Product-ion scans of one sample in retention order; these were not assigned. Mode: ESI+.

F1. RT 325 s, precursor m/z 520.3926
#m/z (Th)	RelativeIntensity
184.074	100
125.000	32
104.107	16
166.062	10
502.330	8
185.075	6
258.116	6

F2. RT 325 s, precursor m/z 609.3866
#m/z (Th)	RelativeIntensity
607.355	100
339.244	90
421.215	77
211.096	72
337.109	70
437.216	68
483.250	64
422.224	61
195.098	56
171.109	52
267.161	48
125.091	47
427.345	45
439.233	44
215.106	44
209.117	43
227.127	43
606.402	42
153.093	40
449.252	39
344.127	39
293.202	38
454.275	38
496.352	36
237.136	35
591.361	35
511.278	34
607.419	34

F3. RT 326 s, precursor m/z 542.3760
#m/z (Th)	RelativeIntensity
483.250	100
484.251	31
227.128	23
337.270	22
146.980	22
104.106	21
333.201	21
165.085	20
125.095	20
499.331	19
288.132	18
215.144	16
245.142	16
191.103	15
539.358	15
527.354	14
430.256	14
263.120	14
540.310	13
273.876	13
429.271	12
110.105	12
165.207	12
435.204	12
191.143	12
54.900	12
184.076	12
313.197	12

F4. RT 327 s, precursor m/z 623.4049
#m/z (Th)	RelativeIntensity
437.219	100
621.361	81
435.230	67
227.126	59
211.097	48
131.088	45
123.118	44
436.250	39
123.080	38
355.271	38
620.454	37
171.099	36
439.221	36
395.234	35
187.162	35
249.147	35
418.264	35
620.305	34
375.213	34
413.284	33
438.220	33
229.103	30
287.150	29
375.244	29
420.238	29
506.301	29
109.068	28
134.106	28

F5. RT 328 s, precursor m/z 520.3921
#m/z (Th)	RelativeIntensity
184.073	100
125.001	39
104.107	18
185.076	9
517.313	8
503.308	8
518.315	6
337.271	5
166.064	5
98.984	4

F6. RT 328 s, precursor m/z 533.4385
#m/z (Th)	RelativeIntensity
531.367	100
279.196	73
317.172	39
193.123	30
167.112	18
201.158	18
530.297	18
191.109	18
125.095	17
163.121	16
249.155	15
289.139	15
473.286	13
280.190	12
345.205	12
103.016	12
163.072	12
390.237	12
205.132	11
142.140	11
253.067	11
296.221	11
176.077	11
179.151	11
337.252	11
486.044	11
215.178	11
351.242	11

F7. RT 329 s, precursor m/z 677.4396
#m/z (Th)	RelativeIntensity
515.320	100
516.324	44
675.399	23
227.128	14
348.091	14
347.089	13
147.119	12
367.244	11
461.288	11
213.126	11
295.204	11
365.133	11
617.318	10
421.128	10
105.066	10
674.392	10
337.109	10
165.120	9
467.389	9
333.200	9
365.243	9
463.290	9
477.323	9
435.292	9
347.221	8
491.313	8
395.285	8
191.144	8

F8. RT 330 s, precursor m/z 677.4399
#m/z (Th)	RelativeIntensity
515.315	100
675.396	43
184.071	29
191.104	26
435.242	26
503.290	24
517.313	23
491.309	23
95.083	22
177.126	21
507.348	21
105.070	20
469.325	20
516.318	20
107.086	20
249.112	20
675.493	19
325.226	19
379.207	18
189.167	18
113.893	18
137.054	18
266.181	18
401.233	18
417.257	18
487.311	18
366.137	17
157.103	17

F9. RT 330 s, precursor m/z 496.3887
#m/z (Th)	RelativeIntensity
184.073	100
124.999	19
185.077	11
98.982	8
314.278	5
124.971	5
166.061	4
193.126	4
493.362	4
281.297	4

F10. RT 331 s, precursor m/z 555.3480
#m/z (Th)	RelativeIntensity
155.013	100
313.273	42
227.131	40
555.345	40
553.370	36
145.104	30
333.188	21
345.183	20
291.197	19
98.983	18
179.070	18
261.107	18
317.061	18
243.023	18
553.335	18
229.147	17
107.044	17
318.974	17
552.403	17
171.105	16
179.110	16
97.026	15
159.117	15
535.319	14
154.949	14
232.065	14
351.200	14
137.128	13

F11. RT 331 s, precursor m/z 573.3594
#m/z (Th)	RelativeIntensity
313.273	100
314.277	42
155.011	21
98.983	20
109.101	8
571.403	6
315.278	5
571.305	5
571.344	5
149.092	5
261.110	5
313.336	5
319.227	5
371.199	5
275.132	4
393.248	4
261.037	4
277.180	4
165.089	4
571.324	4
249.149	4
317.061	4

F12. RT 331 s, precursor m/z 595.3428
#m/z (Th)	RelativeIntensity
283.015	100
313.274	85
415.222	64
265.008	63
275.124	60
595.342	58
593.329	43
575.321	42
433.230	40
145.100	35
593.400	24
434.243	23
193.120	22
357.055	22
177.088	22
535.326	21
575.287	21
194.996	19
417.214	19
349.202	17
203.054	16
171.101	16
191.102	16
314.275	16
337.108	16
244.866	15
109.069	15
209.113	15

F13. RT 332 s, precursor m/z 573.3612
#m/z (Th)	RelativeIntensity
313.273	100
314.276	30
155.013	14
571.327	10
315.280	9
98.983	9
213.108	7
261.036	6
173.022	5
239.234	5
163.111	5
559.318	5
109.024	5
275.117	5
335.071	5
518.281	5
337.201	4
417.227	4
262.040	4

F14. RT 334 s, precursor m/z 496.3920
#m/z (Th)	RelativeIntensity
184.072	100
124.999	28
123.117	17
159.077	17
98.984	17
149.106	17
317.151	15
493.307	15
278.141	15
135.117	15
221.832	15
117.057	14
107.084	14
108.094	14
126.103	14
161.098	14
290.231	14
293.214	14
300.135	14
336.227	14
101.133	14
108.063	14
121.100	14
143.092	14
189.126	14
245.227	14
109.081	13
145.102	13

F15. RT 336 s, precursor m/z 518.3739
#m/z (Th)	RelativeIntensity
459.248	100
313.275	21
460.251	19
104.106	14
184.070	14
461.253	11
163.075	11
307.193	10
516.331	9
359.171	9
461.306	9
419.274	9
325.212	8
123.047	7
313.174	7
515.386	7
231.232	7
280.141	6
146.987	6
276.197	6
333.279	6
335.184	6
343.253	6
299.170	6
305.141	6
477.028	6
226.123	6
97.099	6

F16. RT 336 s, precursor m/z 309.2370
#m/z (Th)	RelativeIntensity
165.090	100
193.122	90
123.047	41
109.027	16
166.098	16
194.127	14
108.023	13
137.063	11
49.026	11
175.112	10
173.061	9
97.030	9
163.082	9
111.046	9
193.167	8
91.926	8
108.069	8
119.089	8
291.211	8
74.953	8
109.062	8
124.048	8
151.073	8
115.005	8
120.082	8
128.087	8
179.146	8
245.190	8

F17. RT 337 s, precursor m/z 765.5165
#m/z (Th)	RelativeIntensity
763.446	100
459.255	60
577.334	59
171.103	46
351.212	40
353.226	40
125.096	38
209.115	37
421.214	36
579.348	35
578.350	34
437.210	34
153.051	31
277.212	30
293.210	29
518.324	29
761.442	29
227.126	28
146.977	27
352.208	27
435.233	27
762.416	26
321.177	25
395.166	25
496.325	25
610.345	24
455.223	24
333.200	23

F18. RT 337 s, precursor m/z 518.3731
#m/z (Th)	RelativeIntensity
459.248	100
460.249	37
313.273	34
515.372	27
314.283	21
461.256	21
515.297	21
184.073	19
146.981	16
251.120	16
205.083	15
515.329	14
290.187	14
331.168	14
386.252	13
233.175	13
151.045	13
227.134	13
347.217	13
516.373	13
295.168	13
189.137	12
229.120	12
191.101	12
208.105	12
331.215	12
465.353	12
105.068	12

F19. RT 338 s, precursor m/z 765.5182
#m/z (Th)	RelativeIntensity
763.441	100
211.093	73
351.189	55
107.086	42
171.097	42
579.351	41
227.152	41
763.507	41
575.319	39
352.213	39
228.127	38
105.071	37
125.094	35
577.337	35
145.101	34
351.212	34
437.210	34
751.442	34
121.097	34
461.326	34
762.473	32
749.444	32
171.116	31
275.204	31
367.212	31
381.227	31
349.193	31
463.290	31

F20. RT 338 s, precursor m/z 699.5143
#m/z (Th)	RelativeIntensity
697.421	100
135.116	56
147.115	54
227.122	51
361.208	48
395.268	47
149.130	46
333.207	46
345.210	46
365.174	45
545.321	45
696.418	43
511.345	42
331.186	41
385.196	41
387.234	41
218.040	39
583.319	39
151.113	37
543.315	37
260.055	36
541.316	36
459.268	35
631.408	35
425.337	35
509.332	35
501.304	34
297.180	34

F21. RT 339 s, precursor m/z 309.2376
#m/z (Th)	RelativeIntensity
165.092	100
166.098	14
193.123	14
105.033	13
104.066	11
87.117	10
135.119	10
262.124	9
174.831	9
213.076	9
150.057	9
94.934	9
153.068	9
77.046	9
191.141	9
108.024	8
136.087	8
217.192	8
142.171	8
151.118	8
177.126	8
149.099	8
163.113	8
164.967	8
211.096	8
54.066	8
155.087	8
180.129	8

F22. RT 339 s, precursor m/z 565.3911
#m/z (Th)	RelativeIntensity
563.354	100
293.205	27
447.266	22
187.150	21
105.068	20
347.176	19
363.212	19
227.127	18
321.197	18
155.085	18
377.235	17
291.191	17
393.229	17
351.207	17
389.220	16
506.319	15
171.122	15
361.229	14
125.093	14
547.350	14
156.089	14
187.108	14
462.324	14
155.109	13
161.095	13
161.115	13
195.096	13
201.141	13

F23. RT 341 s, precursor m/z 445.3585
#m/z (Th)	RelativeIntensity
177.131	100
184.095	86
265.146	83
147.117	82
216.152	82
109.060	71
154.063	71
225.122	71
274.013	71
299.178	71
277.219	68
108.030	66
286.271	66
220.103	64
209.107	62
384.230	62
153.036	61
221.123	61
232.136	61
277.174	61
143.085	60
156.094	58
169.060	58
227.144	58
239.087	58
345.152	58
443.268	58
135.118	57

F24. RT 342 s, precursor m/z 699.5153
#m/z (Th)	RelativeIntensity
697.425	100
511.341	55
513.342	33
681.425	33
697.478	31
287.194	30
121.101	28
512.343	27
696.437	26
249.109	26
125.098	25
475.216	25
193.122	23
209.138	23
655.406	23
319.222	21
161.092	20
184.074	20
513.242	20
503.351	20
227.128	20
275.197	20
403.253	20
493.333	20
682.439	20
695.441	19
405.264	18
695.415	18

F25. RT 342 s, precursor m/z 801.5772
#m/z (Th)	RelativeIntensity
543.383	100
489.245	79
173.097	72
477.266	71
799.460	71
227.134	69
184.074	63
503.334	61
487.314	58
443.242	56
545.421	56
617.188	56
107.085	56
407.270	55
741.412	53
249.155	50
112.942	49
429.178	49
435.239	48
283.110	47
163.146	47
299.134	47
386.236	47
797.433	46
73.907	45
347.209	45
291.155	44
361.270	44

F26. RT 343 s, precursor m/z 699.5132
#m/z (Th)	RelativeIntensity
125.094	100
511.343	99
227.128	89
157.102	79
681.434	73
513.329	68
697.434	61
123.117	57
205.072	57
365.137	57
370.233	54
184.078	52
369.231	52
169.138	49
315.202	47
441.314	47
685.415	47
442.309	46
504.314	46
293.204	45
401.262	45
357.151	43
493.334	43
501.602	43
684.413	42
477.284	40
512.341	40
167.107	40

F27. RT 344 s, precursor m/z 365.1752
#m/z (Th)	RelativeIntensity
105.033	100
205.123	60
107.088	39
105.072	38
163.120	34
181.062	33
119.090	31
363.251	30
50.070	29
338.199	29
349.210	29
362.246	29
265.143	28
306.341	28
67.062	28
183.780	28
363.217	28
58.019	27
173.129	26
245.090	26
251.119	26
165.090	25
131.085	25
180.089	25
282.957	25
329.100	24
203.064	23
220.056	23

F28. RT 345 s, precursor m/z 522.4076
#m/z (Th)	RelativeIntensity
184.074	100
104.107	23
365.132	23
124.998	22
119.086	15
519.320	12
193.156	10
177.129	10
217.159	10
185.080	9
267.122	9
148.088	8
145.110	7
227.126	7
520.327	7
206.104	7
339.280	7
98.984	6
166.062	6
504.339	6
101.989	6
258.117	6
146.069	6
179.068	6
219.216	6
199.063	6
105.032	5
118.084	5

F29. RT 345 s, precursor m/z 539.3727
#m/z (Th)	RelativeIntensity
537.341	100
177.089	85
223.131	81
161.103	68
227.134	65
385.240	62
173.097	61
185.042	58
365.128	54
519.332	53
337.237	48
379.200	48
121.069	48
123.084	47
521.335	45
198.129	44
281.160	44
391.209	44
174.130	43
189.791	43
329.208	43
98.985	42
349.195	42
349.249	42
109.099	41
107.092	40
180.113	40
205.126	40

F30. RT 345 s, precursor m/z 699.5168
#m/z (Th)	RelativeIntensity
697.442	100
361.198	59
365.134	59
359.222	41
511.340	36
223.133	33
509.332	33
227.119	32
191.144	32
228.125	31
163.076	30
397.196	28
535.335	28
223.108	27
443.067	27
477.330	27
696.409	27
151.110	26
333.170	26
357.160	26
477.275	26
167.101	25
188.086	25
125.062	25
415.227	25
243.132	24
263.177	24
163.139	23

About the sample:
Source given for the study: LapTop
Mass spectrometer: maXis
Study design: 47 runs from 96-well plate positions, measured on a maXis instrument.
Data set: LapTop v2
